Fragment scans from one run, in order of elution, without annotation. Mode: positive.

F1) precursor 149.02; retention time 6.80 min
strong (>30%): 149.10
medium (5-30%): 131.17
weak (<5%): 130.26 131.95 107.48 132.35

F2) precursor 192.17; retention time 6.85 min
strong (>30%): 192.18
weak (<5%): 173.08 133.22 145.90 163.16

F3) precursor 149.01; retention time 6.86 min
strong (>30%): 149.10
medium (5-30%): 131.10
weak (<5%): 130.11 107.48 144.44 132.09 131.51

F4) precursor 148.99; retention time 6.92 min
strong (>30%): 149.09
medium (5-30%): 131.19 130.17
weak (<5%): 79.81 107.37

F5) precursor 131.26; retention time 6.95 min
strong (>30%): 103.33

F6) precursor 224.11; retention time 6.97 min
strong (>30%): 224.10
weak (<5%): 165.04 167.07 149.23 205.08 163.22 200.92 179.05

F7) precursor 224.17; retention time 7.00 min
strong (>30%): 224.13
weak (<5%): 165.09 205.04 149.14 177.04 201.04 207.11 183.01 121.21 166.98 195.08 124.08 166.19

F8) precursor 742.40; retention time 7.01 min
strong (>30%): 515.11 689.15
medium (5-30%): 597.11 405.07 497.09 323.09 515.56 707.14 689.58 341.07 295.05
weak (<5%): 423.08

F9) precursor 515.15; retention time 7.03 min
strong (>30%): 295.10 341.08 469.09 323.06
medium (5-30%): 295.57 277.02 497.10 341.56
weak (<5%): 469.56

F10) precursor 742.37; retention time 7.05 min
strong (>30%): 515.11 689.17 497.10
medium (5-30%): 295.13 405.07 707.15 597.11 515.57 689.64 341.11 423.13 487.14
weak (<5%): 243.07

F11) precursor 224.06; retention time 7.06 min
strong (>30%): 224.13
weak (<5%): 165.06 149.14 205.03 183.15 177.17 207.17 167.11 201.00 168.09 166.18 185.95

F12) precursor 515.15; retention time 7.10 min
strong (>30%): 295.07 341.08
medium (5-30%): 323.09 469.11 497.11 313.08 295.57
weak (<5%): 341.48 487.07

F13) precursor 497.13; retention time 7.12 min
strong (>30%): 469.10 295.04 341.08 323.11
medium (5-30%): 451.09 433.06 479.09 297.05 469.58 295.55 341.56 323.59
weak (<5%): 325.12 433.57

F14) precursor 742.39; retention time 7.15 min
strong (>30%): 515.09 689.16 295.08
medium (5-30%): 497.12 707.05 487.14 405.12 597.18 515.53 243.06 323.07 689.60
weak (<5%): 447.11 341.07 295.92

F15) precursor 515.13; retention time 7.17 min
strong (>30%): 295.03 341.07
medium (5-30%): 323.05 469.12 295.52
weak (<5%): 277.05 486.91 279.05 313.04

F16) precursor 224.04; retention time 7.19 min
strong (>30%): 224.13
weak (<5%): 165.09 205.10 121.23 149.12 207.18 177.10

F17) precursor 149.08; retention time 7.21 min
strong (>30%): 149.09
medium (5-30%): 131.18
weak (<5%): 130.22 131.66 146.57 65.69 132.04

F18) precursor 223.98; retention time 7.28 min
strong (>30%): 224.09
weak (<5%): 165.07 149.15 205.14 167.14 177.17 164.46 206.08 183.00

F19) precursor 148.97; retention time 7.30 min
strong (>30%): 149.10
medium (5-30%): 130.13
weak (<5%): 131.06 105.28 119.43 131.54 132.03

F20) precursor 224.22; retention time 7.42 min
strong (>30%): 224.08
medium (5-30%): 224.57
weak (<5%): 165.04 205.11 207.15 148.99 167.09 177.12 200.99 169.09

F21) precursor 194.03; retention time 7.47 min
strong (>30%): 194.11
weak (<5%): 175.13 177.05 135.28 133.31 134.20 117.15 60.03 151.08

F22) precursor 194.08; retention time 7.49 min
strong (>30%): 194.15
weak (<5%): 175.04 177.15 89.48 176.03 166.93

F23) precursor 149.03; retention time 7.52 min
strong (>30%): 149.13
medium (5-30%): 130.15 131.11
weak (<5%): 107.41 120.20 131.37 121.44 132.12

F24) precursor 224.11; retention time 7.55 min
strong (>30%): 224.10
weak (<5%): 165.11 205.09 177.18 130.95 167.08 149.09 200.92

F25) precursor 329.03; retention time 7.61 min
strong (>30%): 252.97 175.00 250.98
medium (5-30%): 176.96 251.95 99.37 329.23 253.43

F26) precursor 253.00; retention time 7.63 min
strong (>30%): 177.02 175.04 99.37
medium (5-30%): 176.06 98.72 177.47 99.84

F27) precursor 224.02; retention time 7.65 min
strong (>30%): 224.13
weak (<5%): 165.10 205.10 149.08 201.02 177.15 167.04 139.14 206.17

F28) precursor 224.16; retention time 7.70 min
strong (>30%): 224.12
weak (<5%): 165.11 205.13 183.03 167.04 195.04 149.12 206.17 203.97 180.98 188.95 200.99

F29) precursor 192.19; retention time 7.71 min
strong (>30%): 192.13
medium (5-30%): 192.59
weak (<5%): 133.24 173.02 163.18 165.03 175.09 146.07

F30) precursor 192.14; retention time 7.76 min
strong (>30%): 192.10
weak (<5%): 133.28 163.21 172.99 149.06

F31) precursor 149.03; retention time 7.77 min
strong (>30%): 149.11
medium (5-30%): 131.10 130.15
weak (<5%): 107.40 106.44 140.82

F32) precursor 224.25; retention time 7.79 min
strong (>30%): 224.11
medium (5-30%): 224.57
weak (<5%): 165.13 205.11 149.07 177.00 207.04 205.89 167.11

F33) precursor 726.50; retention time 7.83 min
strong (>30%): 709.09 355.10 517.08
medium (5-30%): 499.15 709.48 337.10 355.57 691.23

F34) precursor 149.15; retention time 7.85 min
strong (>30%): 149.13
medium (5-30%): 131.10 130.21
weak (<5%): 132.09 107.46 121.44 93.57 119.82 131.54

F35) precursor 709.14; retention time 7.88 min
strong (>30%): 355.10 499.12 517.10
medium (5-30%): 337.09 499.56 307.09 297.07 319.07 355.58 325.01 279.08
weak (<5%): 343.14

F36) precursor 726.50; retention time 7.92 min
strong (>30%): 709.14 355.12 517.13
medium (5-30%): 499.10 709.52 708.10 337.17 355.59 691.11
weak (<5%): 447.16 516.24 706.63 707.22 517.58

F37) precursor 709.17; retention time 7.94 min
strong (>30%): 355.13 499.12 517.12
medium (5-30%): 337.09 499.60 691.09 297.15 355.60 516.12 307.08 446.98 325.06
weak (<5%): 279.03 343.18 342.11

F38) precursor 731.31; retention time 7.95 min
strong (>30%): 713.17 695.10 685.16
medium (5-30%): 714.09 359.14 377.09 696.16 539.14 557.16 686.19 667.15 669.19 714.48 377.96
weak (<5%): 360.10 557.97

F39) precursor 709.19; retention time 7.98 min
strong (>30%): 355.07 499.12 517.11
medium (5-30%): 337.13 691.16 279.06 307.02 499.60 319.14 355.57 690.19
weak (<5%): 447.12 205.08 343.20

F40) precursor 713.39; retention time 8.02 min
strong (>30%): 695.18 667.20 696.27
medium (5-30%): 652.06 557.16 694.17 539.19 540.19 685.20 377.07 466.95 538.07
weak (<5%): 359.07 422.95 359.95 667.66

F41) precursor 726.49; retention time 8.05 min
strong (>30%): 709.17 355.10 447.11 691.14 517.13
medium (5-30%): 499.13 690.21 709.61 273.06 707.19 516.04 337.07 689.15 691.56 325.11
weak (<5%): 447.60 355.59 499.52 448.07 515.12

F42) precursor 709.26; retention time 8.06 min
strong (>30%): 355.11 499.11 517.15 691.17 447.11
medium (5-30%): 337.14 516.13 295.17 279.06 296.06 689.96 343.06 499.53 515.10 355.58 534.99 324.00 318.95 273.00 283.03 269.10 307.07

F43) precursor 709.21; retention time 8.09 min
strong (>30%): 355.11 499.12 517.07 296.06 691.26
medium (5-30%): 337.00 325.05 516.13 342.90 313.05 314.10 307.11 319.14 488.09 690.14 297.07 206.07 355.58 533.70 295.07 499.62 497.20

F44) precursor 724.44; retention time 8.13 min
strong (>30%): 515.06
medium (5-30%): 295.08 707.06 515.47 487.15 313.11 469.08 359.08 341.14
weak (<5%): 707.41

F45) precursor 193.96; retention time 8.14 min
strong (>30%): 194.10
weak (<5%): 175.06 135.22 165.16 176.07 149.17 151.11 147.19

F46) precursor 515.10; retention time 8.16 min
strong (>30%): 295.10 313.06
medium (5-30%): 295.55 341.04 251.12 469.09 269.11
weak (<5%): 487.05 313.56

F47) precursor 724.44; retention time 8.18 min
strong (>30%): 515.08 707.08
medium (5-30%): 295.09 313.07 487.10 341.07 515.56 469.14
weak (<5%): 295.98

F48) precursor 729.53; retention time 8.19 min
strong (>30%): 711.18 712.12
medium (5-30%): 693.16 555.15 683.17 537.07 684.10 694.22 665.18 666.31
weak (<5%): 556.14

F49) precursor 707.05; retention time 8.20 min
strong (>30%): 295.07 515.11 313.08
medium (5-30%): 469.00 487.11 341.04 359.09 295.57 689.14 515.58
weak (<5%): 269.14

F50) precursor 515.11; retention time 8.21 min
strong (>30%): 295.07 313.07
medium (5-30%): 269.08 295.54 341.05 487.09 251.09 313.53 469.08

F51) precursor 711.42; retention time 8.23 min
strong (>30%): 693.15 665.17 537.12
medium (5-30%): 694.07 555.10 666.12 538.09 683.16 649.16 537.60 509.15
weak (<5%): 363.07

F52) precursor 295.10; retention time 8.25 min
strong (>30%): 220.99 221.69 267.07
medium (5-30%): 248.95 295.07 277.04

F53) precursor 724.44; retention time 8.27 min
strong (>30%): 515.09 295.11 707.05
medium (5-30%): 313.02 469.09 487.12 359.09 340.99 515.57

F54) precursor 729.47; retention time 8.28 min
strong (>30%): 711.15 693.21 555.09
medium (5-30%): 694.16 449.10 712.07 448.05 692.51 684.27 447.10 683.11 537.07 520.07 273.08 450.17 499.07 519.14 538.20 509.11
weak (<5%): 649.22 500.07 666.14

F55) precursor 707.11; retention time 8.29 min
strong (>30%): 295.06 515.08 313.06
medium (5-30%): 341.10 487.14 469.06 359.08 295.55 689.13 515.48 468.13
weak (<5%): 269.18 249.14 323.05 674.82

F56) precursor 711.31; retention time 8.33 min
strong (>30%): 693.18 537.08 665.18 694.11
medium (5-30%): 555.08 666.12 509.09 683.19 538.12 556.22
weak (<5%): 684.07 537.58 650.10 363.07

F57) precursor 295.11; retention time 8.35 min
strong (>30%): 295.08 267.06 249.08 277.00
medium (5-30%): 285.01 265.07 267.49 277.48
weak (<5%): 249.57

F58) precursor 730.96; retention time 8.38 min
strong (>30%): 713.17 685.14 712.15 377.16 557.16
medium (5-30%): 684.11 694.11 695.16 713.63 669.24 556.15 539.14 711.14 538.06 667.13 537.17 359.11 555.20 685.60
weak (<5%): 622.24

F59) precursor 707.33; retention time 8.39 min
strong (>30%): 295.05 515.10
medium (5-30%): 313.07 487.07 295.49 469.10 341.11
weak (<5%): 689.15 323.09 277.08

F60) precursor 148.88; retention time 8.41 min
strong (>30%): 149.11
medium (5-30%): 130.14
weak (<5%): 147.30 107.53 130.48 131.23 145.95

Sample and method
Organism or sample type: Heteropterys umbellata
MS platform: Amazon SL (Bruker Daltonics amaZon series)
Preparation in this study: Dried plant material extracted with 80% ethanol; Shimadzu HPLC, Phenomenex C18 Luna column (250 x 4.6 mm, 5 um); Bruker Amazon SL ion trap, ESI positive, auto MSn.
Sample: extract: ethanol-water (4:1); material: leaves; method: LC-MS/MS positive ESI, C18, ion trap; setting: Minas Gerais, Brazil
Dataset: Heteropterys umbellata (Malpighiaceae) plant extracts
